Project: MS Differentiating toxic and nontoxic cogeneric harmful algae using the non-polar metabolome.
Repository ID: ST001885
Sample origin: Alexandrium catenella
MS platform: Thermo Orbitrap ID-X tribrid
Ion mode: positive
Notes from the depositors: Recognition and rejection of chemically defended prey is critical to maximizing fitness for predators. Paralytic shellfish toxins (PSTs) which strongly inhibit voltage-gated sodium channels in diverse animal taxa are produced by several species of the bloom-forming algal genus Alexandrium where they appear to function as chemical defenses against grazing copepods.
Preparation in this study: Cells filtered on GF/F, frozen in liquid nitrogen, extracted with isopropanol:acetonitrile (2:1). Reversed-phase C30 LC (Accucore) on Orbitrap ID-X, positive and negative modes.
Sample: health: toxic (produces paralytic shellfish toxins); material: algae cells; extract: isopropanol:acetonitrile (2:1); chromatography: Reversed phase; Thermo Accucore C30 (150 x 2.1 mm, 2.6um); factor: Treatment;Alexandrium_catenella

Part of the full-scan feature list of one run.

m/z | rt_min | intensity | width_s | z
835.518 | 2.59 | 6.2e5 | 3 | -
1016.631 | 2.59 | 5.9e5 | 4 | 1
922.560 | 2.59 | 3.9e5 | 9 | 1
1030.646 | 2.59 | 3.9e5 | 3 | 1
830.563 | 2.60 | 1.4e6 | 3 | 1
972.549 | 2.60 | 9.3e5 | 4 | 1
1880.026 | 2.60 | 8.0e5 | 3 | 1
813.536 | 2.60 | 7.1e5 | 3 | 1
605.420 | 2.60 | 6.2e5 | 2 | 1
656.531 | 2.60 | 4.8e5 | 3 | -
990.643 | 2.60 | 4.8e5 | 8 | 1
802.547 | 2.60 | 3.9e5 | 3 | -
378.358 | 2.61 | 9.5e5 | 3 | -
546.437 | 2.61 | 8.4e5 | 2 | 1
361.331 | 2.61 | 6.9e5 | 3 | -
846.573 | 2.61 | 6.5e5 | 4 | 1
856.578 | 2.61 | 6.2e5 | 4 | 1
828.547 | 2.61 | 4.2e5 | 2 | -
803.550 | 2.61 | 4.1e5 | 3 | -
698.424 | 2.61 | 4.0e5 | 2 | 1
578.463 | 2.61 | 3.9e5 | 3 | -
806.557 | 2.62 | 1.5e6 | 3 | 1
749.797 | 2.62 | 9.2e5 | 3 | 1
756.562 | 2.62 | 7.2e5 | 3 | 1
762.552 | 2.62 | 6.7e5 | 4 | 1
564.447 | 2.62 | 5.7e5 | 3 | 1
703.508 | 2.62 | 5.1e5 | 3 | 2
415.342 | 2.62 | 4.9e5 | 3 | -
450.379 | 2.62 | 4.3e5 | 3 | 1
826.604 | 2.63 | 3.8e6 | 4 | 1
455.334 | 2.63 | 1.7e6 | 3 | 1
436.342 | 2.63 | 1.7e6 | 3 | 1
478.410 | 2.63 | 1.4e6 | 3 | 1
478.389 | 2.63 | 1.1e6 | 3 | -
612.505 | 2.63 | 6.3e5 | 2 | -
386.411 | 2.63 | 6.2e5 | 2 | -
681.495 | 2.63 | 4.8e5 | 3 | 2
726.672 | 2.63 | 4.2e5 | 3 | -
363.335 | 2.64 | 4.2e6 | 3 | 1
703.680 | 2.64 | 2.2e6 | 3 | 1
843.558 | 2.64 | 1.8e6 | 4 | 1
806.534 | 2.64 | 1.6e6 | 3 | 1
385.390 | 2.64 | 1.3e6 | 4 | 1
753.612 | 2.64 | 1.3e6 | 3 | 1
704.510 | 2.64 | 8.7e5 | 4 | 1
643.436 | 2.64 | 8.3e5 | 4 | 1
414.442 | 2.64 | 7.1e5 | 3 | 1
786.594 | 2.64 | 5.2e5 | 2 | -
848.513 | 2.64 | 4.9e5 | 3 | 1
483.366 | 2.64 | 4.0e5 | 3 | -
284.295 | 2.65 | 1.5e6 | 3 | 1
936.569 | 2.65 | 9.0e5 | 2 | 1
342.350 | 2.65 | 8.9e5 | 4 | 1
1044.026 | 2.65 | 5.6e5 | 2 | 1
659.482 | 2.65 | 4.9e5 | 3 | 2
173.448 | 2.65 | 4.8e5 | 7 | -
624.640 | 2.65 | 4.7e5 | 2 | -
854.635 | 2.65 | 8.2e5 | 5 | 1
742.568 | 2.65 | 6.3e5 | 4 | 1
637.468 | 2.65 | 4.3e5 | 4 | -
728.510 | 2.66 | 4.4e6 | 4 | 1
733.465 | 2.66 | 1.1e6 | 4 | 1
798.588 | 2.66 | 7.3e5 | 6 | 1
860.625 | 2.66 | 5.8e5 | 4 | 1
1032.662 | 2.66 | 5.8e5 | 4 | 1
1879.603 | 2.66 | 5.0e5 | 3 | 1
1051.829 | 2.66 | 4.8e5 | 2 | 1
568.478 | 2.66 | 4.7e5 | 4 | -
755.521 | 2.66 | 4.6e5 | 4 | -
766.547 | 2.66 | 4.0e5 | 4 | -
971.701 | 2.66 | 3.9e5 | 4 | -
726.552 | 2.67 | 3.3e6 | 4 | 1
868.570 | 2.67 | 1.2e6 | 4 | -
607.436 | 2.67 | 1.2e6 | 3 | 1
1884.057 | 2.67 | 8.0e5 | 4 | 1
890.605 | 2.67 | 7.4e5 | 4 | 1
1018.646 | 2.67 | 7.3e5 | 3 | 1
173.449 | 2.67 | 6.3e5 | 7 | -
333.242 | 2.67 | 5.3e5 | 3 | -
756.541 | 2.67 | 5.1e5 | 5 | 1
769.489 | 2.67 | 4.5e5 | 3 | -
852.620 | 2.67 | 4.5e5 | 4 | -
870.568 | 2.67 | 4.3e5 | 3 | -
888.599 | 2.68 | 3.3e6 | 14 | -
976.599 | 2.68 | 1.9e6 | 4 | 1
1709.011 | 2.68 | 1.6e6 | 3 | 1
698.541 | 2.68 | 9.3e5 | 3 | 1
875.584 | 2.68 | 7.6e5 | 4 | 1
718.547 | 2.68 | 6.2e5 | 4 | 1
373.322 | 2.68 | 4.4e5 | 4 | -
870.630 | 2.68 | 3.9e5 | 3 | 1
862.640 | 2.69 | 8.0e5 | 3 | 1
310.310 | 2.69 | 5.8e5 | 3 | -
880.540 | 2.69 | 4.9e5 | 4 | 1
970.697 | 2.69 | 4.6e5 | 4 | -
896.646 | 2.69 | 4.0e5 | 5 | -
783.433 | 2.69 | 3.8e5 | 4 | 1
628.478 | 2.70 | 4.0e6 | 4 | 1
368.425 | 2.70 | 3.1e6 | 4 | 1
846.609 | 2.70 | 2.5e6 | 7 | 1
